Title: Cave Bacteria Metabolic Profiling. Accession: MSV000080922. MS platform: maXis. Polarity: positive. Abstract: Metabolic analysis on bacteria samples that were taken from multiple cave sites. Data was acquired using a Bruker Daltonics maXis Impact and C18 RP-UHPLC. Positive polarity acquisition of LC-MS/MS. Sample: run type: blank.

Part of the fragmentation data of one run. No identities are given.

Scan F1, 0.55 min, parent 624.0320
|Product m/z|relative abundance (%)|
|:---|:---|
|622.029|100|
|540.005|11|
|477.988|5|
|558.014|4|

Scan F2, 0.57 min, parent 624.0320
|Product m/z|relative abundance (%)|
|:---|:---|
|622.029|100|
|540.005|11|
|477.988|5|
|558.015|4|

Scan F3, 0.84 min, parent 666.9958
|Product m/z|relative abundance (%)|
|:---|:---|
|622.025|100|
|623.033|11|
|540.005|10|
|622.170|6|
|477.981|5|
|558.004|5|
|602.019|4|
|450.036|4|
|400.745|4|
|340.197|3|
|396.064|3|
|363.001|3|
|568.201|3|

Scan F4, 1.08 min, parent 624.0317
|Product m/z|relative abundance (%)|
|:---|:---|
|622.029|100|
|540.004|11|
|477.987|5|
|558.015|4|

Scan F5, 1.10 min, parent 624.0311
|Product m/z|relative abundance (%)|
|:---|:---|
|622.029|100|
|540.004|12|
|477.988|5|
|558.015|3|
|393.969|3|

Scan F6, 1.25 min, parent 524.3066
|Product m/z|relative abundance (%)|
|:---|:---|
|314.171|100|
|217.117|46|
|423.159|18|
|287.028|15|
|104.997|13|
|255.035|13|
|234.067|13|
|244.164|13|
|233.043|13|
|116.074|12|
|227.026|12|
|241.151|12|
|385.131|12|
|212.017|12|
|286.143|12|
|312.086|11|
|314.210|11|
|129.103|11|
|331.141|11|
|484.372|11|
|112.062|11|
|373.260|11|
|275.139|11|
|219.117|11|
|338.937|11|
|493.192|11|
|211.138|11|
|498.250|10|
|101.067|10|
|434.126|10|
|156.079|10|
|270.124|10|
|308.109|10|
|193.071|10|
|221.105|10|
|325.167|10|

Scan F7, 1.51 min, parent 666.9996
|Product m/z|relative abundance (%)|
|:---|:---|
|622.024|100|
|199.125|22|
|623.028|20|
|540.005|17|
|477.983|15|
|360.087|14|
|226.119|13|
|430.815|13|
|111.044|12|
|232.098|12|
|314.657|12|
|112.038|12|
|113.085|12|
|230.108|12|
|370.653|11|
|110.072|11|
|223.027|11|
|407.178|11|
|511.767|11|
|524.736|11|
|602.145|11|
|244.074|11|
|352.135|10|
|435.793|10|
|557.886|10|
|243.136|10|
|452.257|10|
|338.232|10|
|518.770|10|
|223.108|10|
|268.923|10|
|185.166|10|
|331.955|10|
|421.709|10|
|110.095|10|
|367.164|10|

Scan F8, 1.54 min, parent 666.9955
|Product m/z|relative abundance (%)|
|:---|:---|
|622.027|100|
|363.175|28|
|120.078|25|
|623.029|25|
|602.012|21|
|174.130|16|
|300.202|15|
|235.117|15|
|233.153|14|
|443.172|14|
|175.128|13|
|279.093|13|
|382.665|13|
|129.107|13|
|214.080|12|
|558.018|12|
|647.764|12|
|118.070|12|
|178.039|12|
|540.008|12|
|110.069|12|
|233.125|12|
|380.174|12|
|584.796|12|
|240.167|12|
|187.135|11|
|430.378|11|
|186.122|11|
|266.153|11|
|508.436|11|
|143.078|11|
|345.091|11|
|381.174|11|
|542.227|11|
|204.123|11|
|259.121|11|

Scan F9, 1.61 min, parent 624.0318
|Product m/z|relative abundance (%)|
|:---|:---|
|622.029|100|
|540.004|11|
|477.987|5|
|558.013|4|

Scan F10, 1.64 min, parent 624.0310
|Product m/z|relative abundance (%)|
|:---|:---|
|622.029|100|
|540.004|11|
|477.987|5|
|558.015|4|

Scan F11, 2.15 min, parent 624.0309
|Product m/z|relative abundance (%)|
|:---|:---|
|622.029|100|
|540.005|12|
|477.987|5|
|558.014|4|
|393.969|3|
|475.992|3|

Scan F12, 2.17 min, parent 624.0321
|Product m/z|relative abundance (%)|
|:---|:---|
|622.028|100|
|540.004|12|
|477.988|5|
|558.014|4|
|393.969|3|

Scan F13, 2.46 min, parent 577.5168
|Product m/z|relative abundance (%)|
|:---|:---|
|577.518|100|
|265.254|17|
|135.117|17|
|293.203|15|
|311.184|14|
|329.209|11|
|110.100|11|
|113.076|10|
|322.278|10|
|163.154|10|
|225.009|10|
|137.133|10|
|213.081|10|
|397.272|10|
|307.245|10|
|503.250|9|
|337.103|9|
|109.101|9|
|313.267|9|
|167.135|8|
|513.374|8|
|136.060|8|
|241.259|8|
|266.249|8|
|295.197|8|
|366.144|8|
|97.103|8|
|123.116|8|
|151.145|8|
|314.225|8|
|255.137|8|
|177.162|7|
|181.157|7|
|274.154|7|
|277.217|7|
|514.167|7|

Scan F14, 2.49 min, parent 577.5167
|Product m/z|relative abundance (%)|
|:---|:---|
|577.517|100|
|265.251|31|
|239.239|28|
|135.118|25|
|151.146|21|
|365.139|21|
|137.138|15|
|92.065|14|
|307.222|14|
|366.156|14|
|165.168|13|
|286.188|13|
|97.101|12|
|293.209|12|
|163.151|11|
|391.092|11|
|307.189|11|
|319.198|11|
|221.226|11|
|95.111|11|
|127.148|11|
|177.159|11|
|507.805|11|
|575.312|11|
|267.917|10|
|273.779|10|
|312.163|10|
|109.099|10|
|121.095|10|
|237.121|10|
|173.075|10|
|353.200|10|
|385.089|10|
|461.353|10|
|299.256|9|
|468.846|9|

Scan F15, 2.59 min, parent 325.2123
|Product m/z|relative abundance (%)|
|:---|:---|
|325.210|100|
|153.124|33|
|149.023|27|
|284.981|26|
|120.094|25|
|182.155|21|
|244.217|21|
|119.092|21|
|139.112|21|
|169.099|20|
|193.121|20|
|105.067|19|
|177.167|19|
|134.106|19|
|149.133|19|
|98.108|19|
|171.124|18|
|240.143|18|
|247.239|18|
|150.018|18|
|154.124|18|
|137.143|18|
|193.184|18|
|221.170|18|
|267.140|17|
|161.123|17|
|166.160|17|
|185.077|17|
|195.174|17|
|237.097|17|
|267.166|17|
|95.047|17|
|149.161|16|
|223.167|16|
|323.188|16|
|288.235|16|

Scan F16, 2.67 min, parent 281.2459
|Product m/z|relative abundance (%)|
|:---|:---|
|149.022|100|
|150.025|30|
|107.086|16|
|176.148|13|
|109.098|12|
|163.145|12|
|139.114|10|
|105.074|10|
|135.114|10|
|213.125|9|
|111.119|9|
|180.092|9|
|189.161|8|
|136.118|8|
|157.111|8|
|94.042|8|
|155.091|8|
|140.954|7|
|178.171|7|
|98.104|7|
|122.032|7|
|129.069|7|
|208.122|7|
|95.084|7|
|121.028|7|
|199.105|7|
|194.025|7|
|121.098|6|
|141.131|6|
|227.143|6|
|93.036|6|
|170.968|6|
|195.082|6|
|254.156|6|
|179.088|6|
|219.114|6|

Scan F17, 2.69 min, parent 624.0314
|Product m/z|relative abundance (%)|
|:---|:---|
|622.028|100|
|540.004|12|
|477.987|4|
|558.014|4|
|475.990|3|

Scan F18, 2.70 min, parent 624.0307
|Product m/z|relative abundance (%)|
|:---|:---|
|622.028|100|
|540.004|12|
|477.987|5|
|393.968|4|
|558.013|3|

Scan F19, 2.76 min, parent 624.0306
|Product m/z|relative abundance (%)|
|:---|:---|
|622.029|100|
|540.004|13|
|477.987|4|
|558.015|4|

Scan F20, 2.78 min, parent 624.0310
|Product m/z|relative abundance (%)|
|:---|:---|
|622.029|100|
|540.004|12|
|477.987|5|
|558.014|4|
|393.968|3|

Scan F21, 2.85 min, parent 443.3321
|Product m/z|relative abundance (%)|
|:---|:---|
|443.332|100|
|147.113|12|
|310.231|10|
|378.184|10|
|441.335|10|
|151.982|9|
|249.196|9|
|118.089|8|
|114.091|8|
|166.086|8|
|413.022|8|
|271.173|8|
|248.939|7|
|264.110|7|
|325.246|7|
|121.104|7|
|258.184|7|
|307.269|7|
|370.355|7|
|166.009|7|
|196.035|7|
|225.042|7|
|307.144|7|
|182.088|7|
|224.044|7|
|243.205|7|
|266.218|6|
|268.079|6|
|380.367|6|
|183.176|6|
|197.125|6|
|213.165|6|
|243.093|6|
|243.177|6|
|441.166|6|
|427.192|6|

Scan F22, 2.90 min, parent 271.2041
|Product m/z|relative abundance (%)|
|:---|:---|
|271.205|100|
|155.084|96|
|169.100|64|
|269.191|62|
|211.148|57|
|123.082|41|
|143.082|40|
|161.132|34|
|131.082|34|
|119.083|31|
|171.121|31|
|175.106|30|
|129.069|30|
|142.077|29|
|157.098|29|
|172.083|29|
|185.130|27|
|147.116|27|
|171.960|27|
|199.146|26|
|229.161|25|
|107.114|24|
|144.087|24|
|199.105|23|
|105.075|23|
|186.106|22|
|228.146|22|
|197.131|22|
|217.163|22|
|130.085|22|
|145.068|22|
|121.067|21|
|187.111|21|
|215.143|21|
|183.116|20|
|254.248|20|

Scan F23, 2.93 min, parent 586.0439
|Product m/z|relative abundance (%)|
|:---|:---|
|558.013|100|
|586.044|62|
|393.972|29|
|475.994|24|
|455.984|19|
|559.016|19|
|287.233|19|
|328.224|18|
|438.094|15|
|184.062|15|
|372.037|15|
|211.092|15|
|309.944|15|
|495.988|15|
|319.254|14|
|305.236|14|
|301.135|14|
|303.171|14|
|245.931|13|
|188.001|13|
|270.280|13|
|308.263|13|
|312.114|13|
|414.968|13|
|348.329|12|
|434.213|12|
|311.296|12|
|351.952|12|
|485.273|12|
|215.125|12|
|330.013|12|
|286.271|12|
|414.004|12|
|334.971|11|
|125.989|11|
|315.123|11|

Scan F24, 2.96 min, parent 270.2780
|Product m/z|relative abundance (%)|
|:---|:---|
|159.116|100|
|258.196|86|
|188.120|80|
|270.277|74|
|119.086|69|
|135.083|68|
|177.165|68|
|226.134|68|
|157.099|67|
|257.188|64|
|161.094|62|
|111.080|59|
|121.064|58|
|255.208|58|
|163.108|57|
|201.124|55|
|213.128|54|
|211.147|52|
|100.991|51|
|201.162|51|
|135.118|49|
|149.093|45|
|105.071|44|
|109.104|41|
|123.115|40|
|108.077|39|
|95.086|39|
|137.098|39|
|173.101|39|
|190.177|39|
|188.154|38|
|203.143|37|
|173.133|36|
|228.154|36|
|121.103|36|
|160.090|36|

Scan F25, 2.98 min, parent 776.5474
|Product m/z|relative abundance (%)|
|:---|:---|
|603.531|100|
|604.535|39|
|339.288|12|
|265.251|10|
|605.538|10|
|340.293|6|
|135.115|5|
|195.001|5|
|95.085|5|
|109.101|4|
|123.115|4|

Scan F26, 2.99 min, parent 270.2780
|Product m/z|relative abundance (%)|
|:---|:---|
|270.278|100|
|258.196|71|
|201.162|42|
|188.119|37|
|163.110|28|
|145.101|23|
|105.070|20|
|201.123|18|
|215.140|18|
|199.145|16|
|217.156|16|
|171.114|15|
|173.132|14|
|135.079|13|
|209.131|13|
|149.096|13|
|173.094|12|
|231.217|12|
|143.084|12|
|203.137|11|
|199.110|11|
|186.019|11|
|180.084|11|
|121.098|10|
|159.116|10|
|111.080|10|
|183.122|10|
|213.160|10|
|133.101|10|
|156.091|10|
|95.048|10|
|115.057|10|
|171.082|10|
|117.070|10|
|121.063|10|
|191.137|10|

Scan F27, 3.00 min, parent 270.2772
|Product m/z|relative abundance (%)|
|:---|:---|
|258.197|100|
|201.162|67|
|270.275|63|
|145.102|53|
|188.120|44|
|175.147|27|
|135.079|26|
|131.086|23|
|155.087|21|
|215.144|19|
|149.094|19|
|117.066|18|
|157.099|18|
|189.127|18|
|111.081|18|
|159.116|17|
|97.066|17|
|161.094|17|
|173.095|16|
|128.062|15|
|171.117|15|
|158.155|14|
|189.166|13|
|175.106|13|
|200.150|13|
|187.118|13|
|253.194|12|
|197.131|12|
|177.131|12|
|162.101|11|
|58.016|11|
|130.122|11|
|177.164|11|
|213.167|11|
|244.173|11|
|143.083|11|

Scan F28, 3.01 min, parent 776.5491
|Product m/z|relative abundance (%)|
|:---|:---|
|603.532|100|
|604.534|52|
|265.252|16|
|339.288|14|
|605.537|13|
|340.291|6|
|195.002|6|
|95.084|4|
|121.100|4|
|135.117|4|
|247.239|4|
|109.100|4|
|149.133|3|
|604.623|3|
|266.249|3|
|606.540|3|
|163.147|3|

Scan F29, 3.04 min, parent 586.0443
|Product m/z|relative abundance (%)|
|:---|:---|
|558.016|100|
|455.980|27|
|586.044|24|
|559.011|22|
|475.981|19|
|301.135|18|
|152.983|12|
|434.010|12|
|288.985|11|
|162.909|11|
|245.940|11|
|283.276|11|
|374.021|11|
|456.991|10|
|287.231|10|
|329.978|10|
|310.995|9|
|476.982|9|
|311.252|9|
|274.233|9|
|327.123|9|
|461.344|9|
|359.307|9|
|391.976|9|
|265.949|9|
|583.566|9|
|246.071|8|
|254.924|8|
|274.930|8|
|308.228|8|
|501.726|8|
|184.896|8|
|286.941|8|
|169.071|7|
|281.159|7|
|331.951|7|

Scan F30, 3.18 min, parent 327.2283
|Product m/z|relative abundance (%)|
|:---|:---|
|327.225|100|
|325.215|16|
|95.084|15|
|135.113|12|
|171.083|10|
|325.268|9|
|267.267|9|
|109.104|9|
|286.285|8|
|223.147|8|
|255.207|8|
|136.088|8|
|151.150|8|
|215.893|8|
|139.114|7|
|175.102|7|
|185.091|7|
|238.120|7|
|108.087|7|
|123.125|7|
|153.123|7|
|178.868|7|
|195.177|7|
|284.144|7|
|105.040|7|
|192.115|7|
|257.221|6|
|165.109|6|
|61.990|6|
|218.151|6|
|307.200|6|
|263.895|5|
|186.223|5|
|221.108|5|
|224.098|5|
|324.333|5|
